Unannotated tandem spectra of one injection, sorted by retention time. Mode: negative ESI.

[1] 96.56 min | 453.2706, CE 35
407.4714 12
408.3531 100
435.9684 6

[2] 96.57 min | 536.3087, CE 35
273.0393 22
297.3552 20
324.1471 21
350.2219 32
367.3735 19
389.4567 26
418.2615 32
422.6919 40
450.2237 35
468.5601 60
475.7152 35
490.3428 46
491.4742 37
492.5567 78
493.1923 18
498.3133 25
500.4911 21
517.5021 37
518.6901 99
519.5390 62
520.7607 38
521.5493 100

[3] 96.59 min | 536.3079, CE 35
153.1094 21
258.7554 23
272.9366 45
310.9249 65
312.1312 15
345.3628 15
462.8746 31
468.0245 16
473.8087 38
482.2930 15
490.5273 20
491.3303 41
492.4221 100
493.1352 27
498.4586 17
500.4855 27
502.1584 49
517.6892 51
518.4327 29
519.2856 51
520.6707 56
521.6435 32

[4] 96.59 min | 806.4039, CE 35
460.3514 2
500.4772 4
522.7213 2
653.5453 4
666.7161 2
684.7685 3
710.5541 4
728.4990 51
743.4033 6
759.4736 38
760.6112 13
762.3905 100
788.4700 13

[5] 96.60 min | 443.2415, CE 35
249.2523 5
265.2407 9
271.2906 49
299.0845 7
339.2844 14
341.0175 7
345.2765 6
348.9933 8
353.3687 15
359.2891 17
367.3603 5
381.0921 100
388.3270 22
389.7976 18
399.2213 11
401.3436 38
407.3111 11
409.1606 15
417.2562 7
426.7077 14
427.4007 20
438.5096 5

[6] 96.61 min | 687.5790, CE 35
280.2893 5
397.3057 5
432.4069 2
539.3900 2
603.2386 4
627.6197 5
629.3355 3
640.9925 7
641.8201 100
643.5822 2
649.8965 3
651.3152 7
659.2390 2
668.9435 11
669.8354 7
671.4248 5
683.2079 2

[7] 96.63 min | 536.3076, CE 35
221.1532 42
268.9599 13
319.2533 28
378.2805 12
379.2992 9
381.2360 17
423.4484 10
455.5566 22
468.2943 12
476.8516 11
480.2971 24
482.5154 11
487.9289 22
491.6678 11
492.4559 17
500.5063 12
508.6870 19
515.3734 56
517.7671 100
518.4450 18
519.4033 13
521.3084 34

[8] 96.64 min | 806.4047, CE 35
653.5170 4
698.6385 3
710.4534 7
728.4084 51
744.4127 4
746.8118 3
759.5396 67
760.6109 16
762.3728 100
787.6028 3
788.5306 17
789.7471 2
790.6180 3

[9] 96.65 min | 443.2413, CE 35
209.0592 6
241.1259 7
253.2388 5
271.3059 33
277.2187 7
293.3618 6
323.1989 5
341.3634 10
349.2208 17
354.1696 6
355.2871 10
359.2434 8
360.1888 4
381.0907 100
389.3422 19
390.3960 5
399.3054 20
401.3645 16
407.4175 11
409.3543 11
427.2945 21
430.4178 6

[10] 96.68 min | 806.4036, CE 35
500.5829 2
653.5132 5
684.6783 3
710.3843 6
728.4130 49
743.6075 2
744.5188 3
754.1921 2
758.9742 8
759.5859 27
760.4816 11
762.4963 100
787.3163 3
788.3636 18

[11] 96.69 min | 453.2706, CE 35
407.2733 14
408.3456 100
436.0212 6

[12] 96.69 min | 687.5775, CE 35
229.0663 4
351.8934 2
397.4240 7
431.4349 2
433.5040 7
437.4124 2
461.1841 7
511.4412 2
521.4014 6
551.5898 3
565.5631 3
595.6135 4
611.1375 4
616.9537 6
625.4658 3
641.6876 100
643.2157 11
651.5691 6
658.5104 2
669.4294 8
670.9781 3
672.2007 3

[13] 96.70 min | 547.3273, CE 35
175.0874 5
455.3533 69
465.4616 3
473.4121 100
500.8683 4
503.4979 3
509.5723 2
529.4413 6

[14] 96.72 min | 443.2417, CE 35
162.9014 10
179.1037 11
185.9865 7
269.0630 8
271.2619 10
272.1957 7
276.9117 34
293.0116 50
335.2001 27
336.0724 7
353.3595 22
357.6626 16
367.3622 7
381.3499 24
387.4534 100
389.4458 22
397.2902 22
398.4004 30
407.3185 42
408.1908 12
413.2377 7
425.2680 99

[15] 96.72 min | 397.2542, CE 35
176.0711 6
185.8964 7
187.0044 11
194.9877 13
198.8636 6
253.3091 9
261.1120 7
283.0215 14
309.3039 7
311.2919 7
325.2562 52
326.1793 9
330.9825 7
343.2791 100
353.2160 41
355.2867 7
359.0416 9
363.9743 13
368.3879 6
377.2887 25
379.0965 60
379.8471 51

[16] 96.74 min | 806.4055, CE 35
465.3882 4
475.1061 4
592.3017 3
666.6957 5
667.8156 3
673.2890 3
685.5024 3
693.6265 3
710.4493 9
711.4386 7
728.4370 31
729.6078 62
744.5635 4
755.4055 4
760.4490 34
761.4413 13
762.4816 69
763.4646 100
772.9393 5
778.4999 4
788.5025 10
789.6069 18

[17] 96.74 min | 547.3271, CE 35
174.9623 5
387.3220 16
455.4357 66
473.3947 100
501.2944 5
502.9514 3
511.1395 3
529.3757 4

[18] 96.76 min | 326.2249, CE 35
106.9619 2
134.9340 100
159.1305 2
160.1229 2
174.0896 25
175.0301 9
175.9915 2
182.8663 2
189.1240 18
202.0815 2
204.1608 3
215.1003 3
242.1138 32
257.1213 27
283.2676 2
307.2763 4
308.2350 3

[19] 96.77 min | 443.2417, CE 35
164.9893 8
185.8829 8
259.0970 9
277.1377 10
293.0912 15
295.3638 10
327.1750 8
351.3199 8
353.4236 27
359.1442 8
371.2342 13
381.3079 18
387.3972 100
389.3068 22
391.2122 14
394.3133 7
397.3785 15
399.4447 67
407.3638 18
411.3498 9
424.8887 35
425.5208 33

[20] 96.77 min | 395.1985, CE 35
187.1521 5
205.2237 3
206.9985 3
251.0753 10
267.2161 5
273.2692 9
297.1077 3
305.1647 3
313.3084 10
317.3673 3
325.2770 41
343.3768 94
352.1689 3
353.3111 23
354.1116 4
361.2604 24
364.2133 9
367.3393 7
369.2959 5
377.2637 14
379.2084 100
379.8512 10

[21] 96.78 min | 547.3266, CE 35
174.9755 4
387.4177 15
455.4086 60
473.4202 100
501.2338 3
503.4003 5
509.4372 4
511.3481 2
529.3000 6

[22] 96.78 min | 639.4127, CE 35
323.3585 15
363.3656 26
386.1566 21
389.4275 14
407.4896 51
415.8068 17
503.8017 21
510.7834 20
531.0832 37
548.9396 20
555.1127 37
564.9830 19
571.3867 24
574.2234 56
575.3222 15
581.3718 21
595.8951 17
601.5249 22
603.5451 27
621.4315 100
622.3054 20
630.0302 33

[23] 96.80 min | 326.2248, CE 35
107.0060 3
135.0355 100
147.1154 2
159.9571 4
174.0006 23
175.0318 12
176.1529 2
189.1838 22
202.1890 3
239.2148 3
242.2526 22
257.1889 28
258.2426 5
309.3647 2

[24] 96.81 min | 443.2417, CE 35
167.0819 7
270.9675 6
293.1912 26
296.1309 8
327.0308 8
334.2867 5
335.4117 21
339.2509 17
353.3704 30
355.3290 12
362.0545 6
375.0024 11
384.3566 8
387.4417 100
389.6726 9
397.0508 18
398.1826 16
399.3635 35
407.2141 28
423.3007 8
424.2250 17
425.2337 69

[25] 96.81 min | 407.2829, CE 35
343.4282 4
389.3705 100

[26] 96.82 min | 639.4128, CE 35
299.2455 10
321.3243 8
367.2635 7
388.0051 7
407.3705 18
409.2908 10
460.9965 7
491.4676 7
512.3169 11
518.4401 15
525.2863 16
531.2630 18
553.9433 15
554.9396 29
563.6966 7
575.3102 8
577.5522 20
593.4855 70
603.5848 26
611.2211 10
615.6786 11
621.4583 100

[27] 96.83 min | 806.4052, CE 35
500.4019 4
501.2330 3
652.9586 2
654.0289 3
654.6804 3
666.8500 5
667.5332 3
688.3901 6
710.4139 5
711.4663 14
728.4730 56
729.5660 58
744.6777 2
745.7575 5
754.2392 3
755.3997 3
760.4202 29
762.3803 100
763.5192 99
788.7772 14
789.5258 9
790.5289 4

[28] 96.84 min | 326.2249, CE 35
134.9688 100
136.0501 2
158.8726 4
159.9680 2
173.9579 28
175.0166 13
176.1437 2
189.0616 28
202.0310 2
204.1636 4
239.1978 3
242.1690 35
257.2305 30
258.2640 7
308.2780 6

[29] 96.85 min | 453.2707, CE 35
407.3667 100
434.9552 3

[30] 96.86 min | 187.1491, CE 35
100.8783 12
102.0047 6
102.8769 10
113.8705 9
115.1414 37
117.0886 35
124.9031 12
126.9481 14
127.9163 3
142.9686 100
143.9693 3
169.0648 26
171.2087 9

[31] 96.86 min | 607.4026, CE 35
269.0179 47
277.0858 27
328.8845 11
346.1556 18
446.4796 15
447.4750 22
459.3622 13
477.4655 10
495.0199 26
523.2762 25
553.1252 10
557.5526 18
563.2885 46
563.9586 36
565.2628 100
571.4581 26
575.8115 17
579.4948 15
588.7581 74
589.5945 83
592.2564 36
597.8945 13

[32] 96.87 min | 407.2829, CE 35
343.3866 4
389.3698 100

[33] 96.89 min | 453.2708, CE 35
407.4030 100
435.0476 5

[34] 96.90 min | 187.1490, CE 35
75.0850 31
100.8821 60
103.1168 4
105.0742 11
111.0499 7
113.8956 5
114.9255 29
115.8864 12
116.9164 31
124.1094 6
129.1646 6
142.9597 53
145.0432 11
154.8702 12
158.8368 11
169.0825 100
170.9404 10
183.1810 10

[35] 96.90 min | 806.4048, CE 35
499.4058 2
500.6053 3
540.2092 2
584.6935 3
603.6016 2
648.7523 2
666.6179 6
667.5461 2
684.6442 3
685.6512 3
693.6021 2
710.3478 2
711.5252 8
728.4578 43
729.5591 40
754.2847 3
760.4769 16
762.4151 93
763.4255 100
788.4026 11
789.4809 11

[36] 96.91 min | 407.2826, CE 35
343.4182 4
389.3883 100

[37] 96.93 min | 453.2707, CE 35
407.3680 100
435.1343 4

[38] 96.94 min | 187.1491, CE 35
59.0852 5
76.9902 2
87.8909 16
90.9352 7
95.9707 6
101.0089 25
101.9948 16
111.1244 3
115.0651 16
116.1332 13
117.0426 31
124.9245 67
133.0499 3
141.9984 3
142.8578 100
143.9980 10
166.9605 3
169.0694 40
171.1998 8

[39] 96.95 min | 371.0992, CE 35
112.9089 100
136.8420 3
188.9971 3
207.0976 8
209.1152 10
260.2625 4
271.3358 6
273.1386 2
286.8029 7
299.3029 3
303.3729 3
309.1891 2
311.3251 9
325.8183 3
327.3501 12
335.1934 9
343.1716 3
353.2736 85
355.3956 15

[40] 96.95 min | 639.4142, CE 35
291.1349 34
295.3102 27
359.1067 22
388.3837 37
407.3516 57
487.2288 57
501.4226 31
511.2203 43
519.2454 27
530.9676 83
549.5817 41
563.5435 30
565.0900 27
571.3827 98
594.6522 24
595.3723 23
603.3487 100
604.3835 28
621.3950 58
622.3815 37
623.9631 26
633.7253 31

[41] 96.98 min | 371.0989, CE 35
112.8830 100
136.9197 3
189.1055 3
207.1106 4
209.1092 6
256.9722 2
271.1304 2
309.1718 3
311.3436 2
326.8019 4
341.2756 2
353.2808 56
354.2998 2
355.3307 10
356.2734 3

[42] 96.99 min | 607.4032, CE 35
233.1458 11
269.7981 20
346.9261 11
354.0211 14
369.2950 15
452.2032 12
475.4336 16
476.8279 23
481.1309 11
505.1080 38
515.1101 13
533.4459 37
535.5518 11
542.9322 16
545.6797 20
546.8757 23
553.6612 13
563.3353 33
564.2870 11
566.3737 13
575.4101 87
589.4203 100

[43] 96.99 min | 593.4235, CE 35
299.1494 93
339.4182 37
365.2111 13
367.2465 13
368.4100 13
371.1564 33
478.7485 18
485.5068 14
504.6014 15
509.4776 23
531.7425 25
534.4824 16
539.5740 37
547.3370 65
549.2925 47
550.3841 24
558.4916 23
565.1104 13
574.8618 45
576.2131 54
577.6316 100
579.2314 14

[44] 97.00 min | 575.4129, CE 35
244.0235 8
334.3054 7
350.3907 5
419.1999 6
421.4106 5
431.1967 6
445.7252 3
485.4724 4
490.9725 8
510.9774 5
513.5637 4
519.5961 100
521.4493 32
529.1362 9
531.3605 40
533.3071 5
541.9095 7
552.7855 7
555.1154 20
556.5447 6
557.2703 9
560.8796 4

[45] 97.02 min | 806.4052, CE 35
500.5831 4
653.4645 4
666.4857 4
710.5539 7
728.4256 49
744.6107 2
754.4680 3
759.5059 31
760.4845 9
762.3898 100
788.4098 12

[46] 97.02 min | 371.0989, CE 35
136.9781 8
185.0089 3
189.1061 3
207.1632 9
209.1562 11
214.2587 3
217.0511 6
243.1110 3
255.0187 6
277.2420 7
291.1219 5
295.3270 4
299.2607 5
301.1664 6
308.8415 5
325.2430 4
327.3807 23
341.3309 4
343.3975 11
345.4124 3
353.3271 100
355.3415 24

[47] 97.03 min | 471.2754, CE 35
159.8999 8
174.9542 33
371.4090 18
426.2331 11
427.2608 14
439.3605 100
440.4505 4
453.4950 8

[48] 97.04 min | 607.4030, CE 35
353.1754 23
395.4379 9
397.1669 37
453.5098 7
473.0867 9
475.3883 6
480.4089 6
493.3081 9
506.7639 7
519.5748 13
522.9467 21
525.2802 18
533.1891 11
547.3585 57
553.1704 10
563.3445 16
565.4295 34
570.6983 8
575.4948 100
579.9833 17
589.3560 50
592.4711 29

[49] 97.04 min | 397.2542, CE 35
134.9211 3
160.9102 5
199.2251 4
211.1564 4
246.2641 3
264.8835 4
311.3777 16
313.1685 2
317.3679 5
323.1456 2
329.3565 12
343.4196 100
351.3279 14
352.7100 17
355.2222 2
359.3202 7
369.3466 15
375.4337 6
377.2992 13
379.0987 47
379.9162 19

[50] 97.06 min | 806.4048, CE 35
498.2739 2
500.3615 5
653.3278 2
666.6213 3
710.4316 7
728.5610 41
759.4275 23
760.4722 7
762.3539 100
788.3371 10

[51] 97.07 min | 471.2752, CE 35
160.0138 7
175.0569 34
193.0320 2
371.4218 15
426.0950 4
427.3365 12
439.3790 100
440.5186 4
453.3826 4

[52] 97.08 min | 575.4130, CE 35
218.1359 9
304.8310 7
353.3113 8
376.7901 10
391.3596 6
399.3187 6
424.8128 11
446.3058 13
478.3269 7
479.4786 16
487.6710 10
507.4908 7
513.7370 9
519.5309 100
521.4603 63
528.9197 8
530.6038 19
531.4323 36
539.2183 6
555.3074 11
556.3127 6
557.3635 44

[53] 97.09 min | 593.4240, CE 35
236.8832 27
299.1618 83
308.1295 26
312.2358 23
319.3896 24
339.4020 77
425.3922 23
477.5501 37
490.4180 35
493.2084 42
501.3708 26
509.2168 26
517.3135 28
533.5381 26
539.3181 34
548.7145 27
549.5499 40
557.6262 30
575.4078 100
576.3691 71
577.3526 98
584.2060 56

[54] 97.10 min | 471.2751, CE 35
160.0271 8
174.9693 29
193.0481 3
295.3490 3
371.4268 16
426.3087 8
427.3159 11
439.3561 100
440.4677 3
453.2503 3

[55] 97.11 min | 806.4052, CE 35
500.5925 3
687.3775 3
692.5988 4
710.5419 4
727.9263 2
728.5613 53
744.5081 2
754.8091 3
758.7516 3
759.5240 31
760.6321 12
761.8354 7
762.4979 100
788.2927 10

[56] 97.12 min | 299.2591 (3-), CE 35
199.1231 5
225.3366 9
227.3430 12
239.0930 2
241.2522 2
253.2260 55
255.2699 28
256.2223 2
263.1494 26
263.9847 4
267.2987 4
271.3452 3
279.2975 6
281.2703 100
283.2526 3
284.1693 12

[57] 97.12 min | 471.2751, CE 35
160.0287 8
174.9641 35
175.9895 2
193.1320 4
371.4453 24
372.4139 4
427.4922 5
428.3485 4
439.3976 100
440.4436 38
453.3048 6
454.3653 3
457.3949 3

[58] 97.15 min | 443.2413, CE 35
209.1197 10
237.0714 9
243.1165 10
259.1660 24
293.0059 22
307.2991 10
339.2883 15
343.2267 21
352.8784 23
369.4156 12
371.4527 21
374.1098 13
381.1026 16
382.3688 18
387.3627 100
389.0241 21
397.2253 16
399.1573 55
399.7658 17
407.3460 27
424.7179 27
427.4216 12

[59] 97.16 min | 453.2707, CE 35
407.3840 13
408.3413 100
436.0494 7

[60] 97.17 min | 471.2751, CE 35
159.9862 6
175.0539 32
176.0367 4
371.3511 16
427.4790 4
428.3227 4
439.3471 100
440.3923 33
453.3579 4
454.3509 2
456.8792 2

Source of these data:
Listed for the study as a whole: Petroselinum crispum, blank sample
MS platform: LTQ-FT (Thermo Fisher Scientific)
Sample: treatment: cultivation shelf grown; cultivar: Paramount; organism: Petroselinum crispum
Title: LC-MS analysis of parsley
